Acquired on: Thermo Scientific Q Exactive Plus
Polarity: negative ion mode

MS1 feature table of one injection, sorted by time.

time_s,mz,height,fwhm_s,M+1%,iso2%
933,106.041,6.2e5,2,-,-
935,169.025,4.3e5,4,-,-
937,101.934,1.2e5,16,-,-
938,116.928,1.4e5,3,-,-
938,653.511,7.0e5,4,41,9
938,557.458,2.0e5,4,33,-
938,339.200,1.9e5,15,19,5
938,573.453,1.7e5,4,40,-
938,393.278,1.6e5,3,26,34
938,701.536,8.8e4,6,54,13
938,647.489,7.5e4,4,-,-
938,107.036,7.4e4,4,-,-
939,457.226,4.7e5,3,31,5
939,116.928,1.4e5,4,-,-
939,131.036,8.5e4,4,-,-
940,106.041,8.3e5,2,5,-
940,525.326,1.1e5,10,-,-
940,90.010,8.1e4,4,-,-
942,144.923,7.3e5,4,-,-
944,423.327,1.8e5,3,30,5
944,106.041,4.3e5,2,-,-
946,90.010,1.6e5,1,-,-
946,116.928,1.3e5,7,-,-
946,131.036,1.0e5,2,-,-
946,84.991,8.5e4,3,-,-
948,124.002,2.6e5,10,-,-
948,191.008,1.2e5,24,8,-
949,144.923,6.7e5,5,-,-
950,639.532,1.1e5,8,40,8
950,90.010,1.6e5,2,-,-
950,145.052,1.2e5,2,-,-
950,83.025,8.7e4,2,-,-
950,116.025,7.8e4,2,-,-
952,116.928,1.4e5,4,-,-
952,767.554,7.2e4,7,53,15
952,144.923,6.9e5,6,-,-
953,169.026,3.5e5,15,-,-
954,90.010,9.4e4,2,-,-
954,145.052,8.7e4,2,-,-
954,131.036,8.4e4,2,-,-
954,511.310,1.9e5,8,32,3
954,169.025,3.8e5,3,-,-
956,90.010,7.6e4,2,-,-
957,106.041,7.5e5,2,-,-
958,144.923,6.6e5,2,-,-
958,196.036,1.8e5,5,8,-
959,124.002,2.2e5,7,-,-
959,106.041,4.8e5,2,-,-
962,169.025,4.1e5,10,-,-
962,144.923,6.7e5,4,-,-
962,131.036,1.7e5,2,-,-
962,145.052,1.7e5,2,9,-
962,107.036,1.3e5,3,-,-
962,130.041,7.8e4,2,-,-
962,116.025,7.1e4,2,-,-
964,183.934,4.5e5,9,2,2
964,101.934,2.1e5,2,-,-
965,113.926,1.6e5,3,-,-
965,98.939,9.5e4,3,-,-
966,525.325,4.6e5,3,33,4
966,559.473,4.1e5,4,42,9
966,573.452,2.2e5,4,42,-
966,557.457,1.8e5,4,40,-
966,265.148,1.2e5,3,14,4
966,593.479,1.2e5,3,39,8
966,131.036,1.1e5,2,-,-
966,142.929,8.6e4,6,-,-
966,655.530,8.3e4,4,46,12
966,116.921,3.8e5,7,-,-
966,383.189,2.4e5,3,25,3
966,145.924,1.9e5,7,11,-
966,591.390,1.9e5,2,36,10
966,231.932,1.7e5,5,-,-
966,600.521,8.0e4,7,40,8
967,116.928,2.6e5,6,-,-
967,124.001,8.0e4,2,-,-
969,90.010,1.3e5,2,-,-
969,131.036,8.0e4,2,-,-
970,124.001,1.4e5,3,-,-
970,639.531,8.2e4,6,-,-
971,169.025,4.5e5,7,-,-
972,99.926,1.0e5,3,-,-
974,90.010,2.1e5,2,-,-
974,131.036,1.1e5,2,-,-
974,116.025,9.2e4,2,-,-
974,145.052,7.5e4,3,-,-
975,169.025,4.3e5,4,7,-
975,99.926,1.0e5,2,-,-
976,90.010,8.4e4,1,-,-
977,144.923,7.3e5,4,-,-
977,619.421,1.8e5,4,40,10
977,99.926,1.2e5,5,-,-
977,658.432,9.6e4,4,40,11
979,131.036,1.2e5,2,-,-
979,145.052,1.1e5,2,8,-
979,107.036,8.8e4,3,-,-
979,107.044,8.3e4,2,-,-
981,106.041,8.2e5,1,-,-
983,169.025,4.4e5,14,-,-
983,124.002,2.1e5,14,-,-
983,90.010,1.4e5,2,-,-
983,131.036,1.3e5,3,6,-
983,145.052,1.2e5,2,-,-
983,107.036,7.1e4,2,-,-
986,106.041,7.5e5,2,-,-
986,144.923,7.2e5,4,-,-
986,90.010,1.0e5,4,-,-
987,84.991,9.3e4,3,-,-
988,99.926,1.2e5,3,6,-
989,196.036,2.0e5,7,8,-
989,106.041,6.5e5,1,-,-
989,116.921,1.8e5,8,-,-
989,639.532,1.3e5,7,44,11
989,600.521,7.9e4,7,-,-
990,144.923,8.1e5,4,-,-
990,116.928,1.3e5,9,-,-
991,106.041,4.6e5,1,-,-
991,481.426,1.8e5,9,34,-
991,113.926,7.9e4,8,-,-
992,116.921,1.9e5,13,-,-
994,144.923,8.4e5,9,-,-
994,131.036,8.7e4,2,-,-
994,90.010,7.8e4,1,-,-
994,124.002,2.3e5,10,-,-
995,84.991,1.2e5,6,-,-
997,443.247,2.8e5,4,29,9
997,489.253,1.6e5,4,34,9
997,528.264,1.2e5,5,36,12
997,145.052,1.1e5,2,-,-
997,116.025,8.0e4,2,-,-
997,90.010,7.9e4,2,-,-
998,124.002,3.1e5,4,4,-
1000,145.052,8.5e4,2,-,-
1001,101.934,1.1e5,7,-,-
1002,99.926,1.4e5,7,-,-
1004,116.928,1.5e5,18,-,-
1004,607.421,2.6e5,5,38,8
1004,101.934,1.4e5,7,-,-
1004,646.432,1.2e5,5,47,11
1005,113.926,9.6e4,15,-,-
1005,131.036,7.7e4,4,-,-
1005,90.010,7.2e4,3,-,-
1008,124.002,2.0e5,4,-,-
1008,631.494,1.3e5,5,43,-
1008,107.036,1.0e5,2,-,-
1009,90.010,2.1e5,2,-,-
1009,131.036,1.8e5,2,-,-
1009,145.052,1.6e5,2,-,-
1009,116.025,1.0e5,2,-,-
1009,130.041,1.0e5,2,-,-
1010,124.001,2.0e5,6,-,-
1011,169.025,3.8e5,29,-,-
1011,116.921,2.3e5,9,-,-
1011,99.926,1.7e5,6,-,-
1011,853.665,1.6e5,8,53,15
1011,814.628,1.4e5,8,-,-
1012,106.041,5.6e5,1,-,-
1012,815.632,8.0e4,7,-,-
1013,619.421,1.7e5,4,42,-
1013,658.432,8.2e4,5,40,-
1014,116.928,1.7e5,7,-,-
1014,101.934,1.5e5,6,-,-
1014,145.924,1.3e5,28,-,-
1015,99.926,1.7e5,6,5,-
1017,116.928,1.7e5,6,-,-
1020,90.010,8.3e4,2,-,-
1020,106.041,7.3e5,3,-,-
1020,101.934,1.5e5,11,-,-
1021,632.497,7.3e4,15,-,-
1022,631.494,1.4e5,15,-,-
1024,131.036,1.6e5,2,-,-
1024,145.052,1.4e5,2,6,-
1024,90.010,1.3e5,2,-,-
1024,116.025,8.3e4,2,-,-
1024,107.044,8.1e4,2,-,-
1024,107.036,7.9e4,2,-,-
1024,83.025,7.7e4,2,-,-
1026,99.926,1.8e5,6,-,-
1027,84.991,3.1e5,12,-,-
1028,116.928,2.1e5,10,-,-
1029,106.041,4.7e5,2,-,-
1030,653.547,1.3e5,8,44,10
1031,139.944,1.2e5,20,-,-
1031,113.926,1.2e5,25,-,-
1031,151.996,9.1e4,18,-,-
1031,99.926,1.9e5,5,-,-
1031,145.924,1.6e5,17,-,-
1032,124.001,6.5e5,17,-,-
1032,183.934,4.4e5,19,-,-
1032,191.007,3.3e5,18,-,-
1032,131.036,9.7e4,3,-,-
1032,152.978,8.3e4,15,-,-
1032,84.991,3.6e5,3,-,-
1032,298.006,1.2e5,17,11,-
1033,90.010,1.3e5,3,-,-
1034,196.036,2.2e5,4,7,-
1035,116.928,2.3e5,11,-,-
1036,106.041,7.8e5,2,-,-
1036,101.934,2.0e5,13,-,-
1036,113.926,1.3e5,2,-,-
